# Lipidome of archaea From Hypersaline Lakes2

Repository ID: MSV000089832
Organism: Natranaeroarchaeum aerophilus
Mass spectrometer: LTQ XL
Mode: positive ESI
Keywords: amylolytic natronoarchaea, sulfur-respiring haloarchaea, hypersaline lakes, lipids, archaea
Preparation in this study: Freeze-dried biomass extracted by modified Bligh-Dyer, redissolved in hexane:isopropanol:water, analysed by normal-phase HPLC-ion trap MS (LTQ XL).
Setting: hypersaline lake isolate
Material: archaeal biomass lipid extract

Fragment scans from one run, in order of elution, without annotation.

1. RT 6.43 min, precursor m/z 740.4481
strong (>30%): 705.219 723.217
medium (5-30%): 225.111 529.251 563.294 581.246 669.281 683.184 687.300 721.277

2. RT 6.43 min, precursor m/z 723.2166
strong (>30%): 687.306 705.218
medium (5-30%): 493.167 511.161 563.295 581.201 703.306 721.253
weak (<5%): 549.155 669.149

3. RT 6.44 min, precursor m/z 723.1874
strong (>30%): 687.210 705.196
medium (5-30%): 511.065 545.173 563.121 581.309 647.191 665.092 688.392 706.264

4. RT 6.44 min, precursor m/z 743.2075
strong (>30%): 705.233 723.249 724.262
medium (5-30%): 225.172 529.175 563.181 581.087 687.310 688.310 706.279

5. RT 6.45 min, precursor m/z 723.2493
strong (>30%): 687.108 705.178 706.287
medium (5-30%): 493.223 511.069 545.393 563.250 564.348 581.278 688.396

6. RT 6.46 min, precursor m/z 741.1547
strong (>30%): 705.197 723.182
medium (5-30%): 225.119 529.087 563.249 581.246 669.259 683.207 687.130 724.303

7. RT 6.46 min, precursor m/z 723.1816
strong (>30%): 687.243 705.245
medium (5-30%): 225.020 511.237 521.314 563.137 581.034 669.273 706.220
weak (<5%): 688.367

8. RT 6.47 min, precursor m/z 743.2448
strong (>30%): 705.332 723.292 724.254
medium (5-30%): 225.073 581.143 687.317 688.254 706.273 725.198 741.329

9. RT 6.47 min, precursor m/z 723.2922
strong (>30%): 687.254 705.221 706.282
medium (5-30%): 511.190 549.267 563.131 564.159 581.264 688.320
weak (<5%): 493.312

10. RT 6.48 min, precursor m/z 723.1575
strong (>30%): 687.145 705.158
medium (5-30%): 511.301 563.215 581.284 647.236 665.139 688.246 706.307 721.206

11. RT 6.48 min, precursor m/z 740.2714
strong (>30%): 705.160 723.215
medium (5-30%): 225.014 511.099 517.357 529.143 563.237 581.214 687.216 721.283

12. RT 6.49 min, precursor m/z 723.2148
strong (>30%): 705.372
medium (5-30%): 511.180 563.292 581.125 687.221 703.300 721.164
weak (<5%): 545.226 549.149 669.455

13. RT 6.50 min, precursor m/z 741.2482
strong (>30%): 705.158 723.200
medium (5-30%): 225.029 511.220 529.136 563.210 581.196 683.194 687.226 724.356

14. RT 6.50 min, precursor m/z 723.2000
strong (>30%): 687.295 705.209
medium (5-30%): 493.187 563.257 581.205 669.276 706.382 721.514
weak (<5%): 545.178 688.445

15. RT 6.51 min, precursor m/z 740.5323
strong (>30%): 705.253 723.229
medium (5-30%): 225.114 511.166 517.213 529.151 563.240 581.222 683.331 687.300

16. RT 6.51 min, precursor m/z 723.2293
strong (>30%): 687.253 705.210
medium (5-30%): 493.141 563.175 567.276 581.242 703.384
weak (<5%): 511.075 631.264 669.204

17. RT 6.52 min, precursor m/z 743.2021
strong (>30%): 705.227 723.244 724.222
medium (5-30%): 224.973 563.209 581.137 687.253 688.206 706.214 725.247

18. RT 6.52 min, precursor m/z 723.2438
strong (>30%): 687.300 705.293 706.281
medium (5-30%): 511.265 563.183 581.104 669.344 688.325
weak (<5%): 549.270 564.321

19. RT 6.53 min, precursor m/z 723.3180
strong (>30%): 687.200 705.222
medium (5-30%): 225.056 511.260 563.132 581.274 647.263 665.203 688.301 706.238

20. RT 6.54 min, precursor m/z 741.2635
strong (>30%): 705.156 723.149
medium (5-30%): 225.088 511.096 529.164 563.213 581.224 683.155 687.204 724.282

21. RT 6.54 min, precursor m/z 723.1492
strong (>30%): 687.370 705.234
medium (5-30%): 511.196 563.299 581.158 688.414 706.312
weak (<5%): 493.239 649.249 669.330

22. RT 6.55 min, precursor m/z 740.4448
strong (>30%): 705.262 723.316
medium (5-30%): 225.100 511.265 529.298 563.239 581.065 682.147 683.244 687.221

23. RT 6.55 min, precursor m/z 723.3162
strong (>30%): 687.180 705.269
medium (5-30%): 511.185 563.301 581.099 669.297
weak (<5%): 225.094 525.174 545.416 647.229

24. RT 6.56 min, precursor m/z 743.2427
strong (>30%): 705.179 723.174 724.267
medium (5-30%): 225.022 563.224 581.205 687.221 688.271 706.286 725.348

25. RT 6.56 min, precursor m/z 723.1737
strong (>30%): 687.119 705.208 706.252
medium (5-30%): 511.192 512.148 563.243 581.151 688.372
weak (<5%): 225.067 513.372

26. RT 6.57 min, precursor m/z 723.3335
strong (>30%): 705.139
medium (5-30%): 225.129 511.219 563.170 581.249 647.219 665.199 687.296 688.305 706.249

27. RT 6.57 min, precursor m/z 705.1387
strong (>30%): 687.313
medium (5-30%): 511.279 545.234 563.237 565.297 669.271 688.352
weak (<5%): 549.416 581.234 631.152

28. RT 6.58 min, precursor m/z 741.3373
strong (>30%): 705.198 723.192
medium (5-30%): 225.061 511.208 529.096 563.174 581.219 687.211 706.271 724.262

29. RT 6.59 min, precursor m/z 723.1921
strong (>30%): 687.261 705.230
medium (5-30%): 511.116 549.180 563.132 581.182 688.320 706.268
weak (<5%): 493.291 545.229

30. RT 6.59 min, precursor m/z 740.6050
strong (>30%): 687.293 705.188 723.246
medium (5-30%): 225.055 493.284 511.106 517.344 563.210 581.160 722.606

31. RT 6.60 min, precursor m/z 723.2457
strong (>30%): 687.212 705.271
medium (5-30%): 492.962 511.037 563.297 581.250 669.312
weak (<5%): 513.278 567.379 721.175

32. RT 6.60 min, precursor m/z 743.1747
strong (>30%): 705.233 723.317 724.276
medium (5-30%): 225.115 529.122 581.210 687.280 688.305 706.232 741.349

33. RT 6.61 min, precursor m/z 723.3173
strong (>30%): 687.181 705.231 706.215
medium (5-30%): 225.100 511.142 563.127 581.229 688.368
weak (<5%): 564.264 669.333

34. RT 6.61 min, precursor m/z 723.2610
strong (>30%): 687.232 705.199 706.180
medium (5-30%): 225.095 511.155 563.141 581.076 647.288 665.234 688.275

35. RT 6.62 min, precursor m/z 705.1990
strong (>30%): 687.197
medium (5-30%): 549.024 563.211 565.347 669.422 688.293
weak (<5%): 493.171 545.044 581.287 703.288

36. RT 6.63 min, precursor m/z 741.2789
strong (>30%): 705.199 723.269
medium (5-30%): 224.971 511.170 563.161 581.065 682.232 687.177 722.576 724.267

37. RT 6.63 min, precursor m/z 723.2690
strong (>30%): 705.202
medium (5-30%): 224.972 511.197 545.286 563.331 581.310 687.271 688.300 706.373
weak (<5%): 549.257

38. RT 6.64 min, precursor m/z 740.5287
strong (>30%): 705.176 723.174
medium (5-30%): 225.083 511.111 517.172 529.194 563.195 581.263 683.240 687.203

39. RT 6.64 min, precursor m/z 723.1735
strong (>30%): 687.240 705.373
medium (5-30%): 511.114 563.307 581.258 669.323 704.692
weak (<5%): 224.991 493.111 549.187

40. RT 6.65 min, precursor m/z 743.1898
strong (>30%): 705.301 723.291 724.252
medium (5-30%): 225.049 563.115 581.195 687.260 688.332 706.262 725.224

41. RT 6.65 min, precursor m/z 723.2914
strong (>30%): 687.250 705.256 706.251
medium (5-30%): 511.262 563.237 581.221 582.304 688.263 707.431
weak (<5%): 549.245

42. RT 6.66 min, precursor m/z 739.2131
strong (>30%): 680.332 681.280 703.284 705.193 720.267 721.283 723.378
medium (5-30%): 645.164 719.224 722.680

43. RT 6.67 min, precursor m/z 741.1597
strong (>30%): 705.196 723.147
medium (5-30%): 225.058 511.178 529.133 563.223 581.249 683.132 687.180 724.232

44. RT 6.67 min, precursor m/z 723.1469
strong (>30%): 687.156 705.229
medium (5-30%): 511.213 563.255 581.221 688.361 706.290
weak (<5%): 224.948 477.021 521.212

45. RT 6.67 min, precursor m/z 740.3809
strong (>30%): 705.279 723.206
medium (5-30%): 225.161 511.152 529.199 563.225 581.230 682.208 683.344 687.238

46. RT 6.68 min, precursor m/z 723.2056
strong (>30%): 687.283 705.301
medium (5-30%): 510.901 563.251 567.335 581.185 703.315
weak (<5%): 329.058 549.241 669.292

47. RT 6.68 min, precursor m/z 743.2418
strong (>30%): 705.154 723.249 724.278
medium (5-30%): 224.975 563.231 581.217 687.198 688.270 706.268 741.242

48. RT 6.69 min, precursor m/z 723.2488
strong (>30%): 705.211 706.253
medium (5-30%): 511.199 563.287 564.217 581.225 687.137 688.305
weak (<5%): 495.216 631.360

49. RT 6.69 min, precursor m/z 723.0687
strong (>30%): 687.191 705.154
medium (5-30%): 225.106 511.108 563.165 581.132 647.125 665.232 688.320 706.277

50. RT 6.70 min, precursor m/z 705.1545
strong (>30%): 687.254
medium (5-30%): 493.208 545.282 547.137 549.299 563.230 669.174 685.433 686.554 688.315

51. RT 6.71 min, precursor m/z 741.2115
strong (>30%): 705.298 723.145
medium (5-30%): 225.032 511.079 563.198 581.191 682.349 683.273 687.164 724.258

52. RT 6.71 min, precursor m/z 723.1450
strong (>30%): 687.176 705.173
medium (5-30%): 511.303 521.211 563.236 581.150 688.238 703.404 706.397
weak (<5%): 545.372

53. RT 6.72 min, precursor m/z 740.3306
strong (>30%): 705.392 723.342
medium (5-30%): 225.197 511.175 529.284 563.241 581.076 682.169 687.261 722.734

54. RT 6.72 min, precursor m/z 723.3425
strong (>30%): 687.336 705.277
medium (5-30%): 511.096 563.221 581.190 686.692 704.622 721.367
weak (<5%): 224.918 669.252

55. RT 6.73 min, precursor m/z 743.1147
strong (>30%): 705.167 723.165 724.201
medium (5-30%): 224.978 563.205 581.234 683.104 687.180 688.248 706.258

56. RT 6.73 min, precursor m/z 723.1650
strong (>30%): 705.299 706.325
medium (5-30%): 511.060 545.290 563.368 567.138 581.171 631.311 687.267 688.386

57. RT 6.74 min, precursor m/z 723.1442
strong (>30%): 705.210
medium (5-30%): 511.098 563.230 581.150 647.180 665.217 669.207 687.157 688.267 706.259

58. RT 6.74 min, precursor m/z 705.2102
strong (>30%): 687.227
medium (5-30%): 493.218 521.442 545.362 549.331 563.201 565.266 669.322 686.605 688.368

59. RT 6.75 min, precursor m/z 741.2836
strong (>30%): 705.174 723.198
medium (5-30%): 225.048 511.190 529.079 563.213 581.193 682.348 687.205 724.304

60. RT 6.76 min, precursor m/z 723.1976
strong (>30%): 687.258 705.248
medium (5-30%): 511.221 549.226 563.332 581.137 669.342 704.593 706.237
weak (<5%): 493.325
